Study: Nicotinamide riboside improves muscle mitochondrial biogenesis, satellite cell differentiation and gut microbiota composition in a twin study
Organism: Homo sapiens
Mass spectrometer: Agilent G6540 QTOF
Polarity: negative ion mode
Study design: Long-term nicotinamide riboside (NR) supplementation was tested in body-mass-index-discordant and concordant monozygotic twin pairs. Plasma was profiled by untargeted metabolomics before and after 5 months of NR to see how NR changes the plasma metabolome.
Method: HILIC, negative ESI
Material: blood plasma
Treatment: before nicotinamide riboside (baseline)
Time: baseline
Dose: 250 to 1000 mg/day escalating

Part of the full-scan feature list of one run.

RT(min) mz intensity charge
10.25 390.996 1.7e3 -
10.25 743.004 1.2e3 -
10.25 561.000 1.2e3 -
10.25 272.999 1.1e3 -
10.26 482.996 1.6e3 -
10.26 462.997 1.3e3 -
10.26 400.993 1.3e3 -
10.26 666.996 1.1e3 -
10.26 442.990 1.0e3 -
10.27 259.000 1.2e3 -
10.27 520.988 1.2e3 -
10.28 422.995 1.3e3 -
10.28 436.987 1.2e3 -
10.28 452.990 1.2e3 -
10.29 402.998 1.3e3 -
10.29 274.993 1.2e3 -
10.29 524.992 1.2e3 -
10.29 494.986 1.2e3 -
10.29 744.997 1.1e3 -
10.30 531.000 1.2e3 -
10.30 552.995 1.2e3 -
10.30 334.989 1.1e3 -
10.30 424.988 1.1e3 -
10.32 372.996 1.4e3 -
10.32 236.982 1.3e3 -
10.32 510.997 1.1e3 -
10.33 352.993 1.4e3 -
10.33 420.999 1.2e3 -
10.33 378.993 1.2e3 -
10.33 262.994 1.1e3 -
10.33 480.993 1.1e3 -
10.33 512.999 1.1e3 -
10.33 360.993 1.1e3 -
10.33 638.992 1.1e3 -
10.33 304.994 1.1e3 -
10.34 550.996 1.3e3 -
10.34 394.987 1.3e3 -
10.34 590.988 1.1e3 -
10.35 256.987 1.4e3 -
10.35 336.992 1.3e3 -
10.35 777.004 1.1e3 -
10.35 690.993 1.0e3 -
10.36 400.997 1.3e3 -
10.36 564.999 1.2e3 -
10.36 240.991 1.2e3 -
10.36 640.998 1.2e3 -
10.36 354.994 1.1e3 -
10.37 634.997 1.5e3 -
10.37 370.995 1.4e3 -
10.37 426.990 1.2e3 -
10.37 789.003 1.1e3 -
10.38 306.998 1.4e3 -
10.38 462.990 1.3e3 -
10.38 612.997 1.2e3 -
10.38 529.001 1.2e3 -
10.38 576.997 1.1e3 -
10.38 727.001 1.1e3 -
10.38 645.003 1.0e3 -
10.40 452.993 1.4e3 -
10.40 226.979 1.3e3 -
10.40 614.996 1.2e3 -
10.41 456.990 1.5e3 -
10.41 534.996 1.3e3 -
10.41 388.989 1.3e3 -
10.41 332.997 1.3e3 -
10.41 402.991 1.2e3 -
10.41 524.989 1.1e3 -
10.42 378.993 1.2e3 -
10.42 641.003 1.1e3 -
10.42 759.006 1.1e3 -
10.43 547.000 1.4e3 -
10.43 679.000 1.2e3 -
10.43 542.994 1.1e3 -
10.43 663.000 1.1e3 -
10.44 584.995 1.4e3 -
10.44 560.992 1.2e3 -
10.44 380.990 1.2e3 -
10.44 735.000 1.2e3 -
10.44 564.993 1.2e3 -
10.44 666.992 1.1e3 -
10.44 398.996 1.0e3 -
10.45 180.974 1.8e3 -
10.45 424.988 1.3e3 -
10.45 320.996 1.2e3 -
10.45 544.993 1.1e3 -
10.46 554.996 1.4e3 -
10.47 496.994 1.2e3 -
10.47 288.994 1.1e3 -
10.50 394.981 1.3e3 -
10.50 594.986 1.3e3 -
10.50 452.998 1.3e3 -
10.50 384.989 1.2e3 -
10.50 643.006 1.1e3 -
10.51 294.987 1.8e3 -
10.51 178.958 1.7e3 -
10.51 338.996 1.5e3 -
10.51 360.991 1.1e3 -
10.52 739.003 1.1e3 -
10.53 230.987 1.3e3 -
10.53 550.988 1.2e3 -
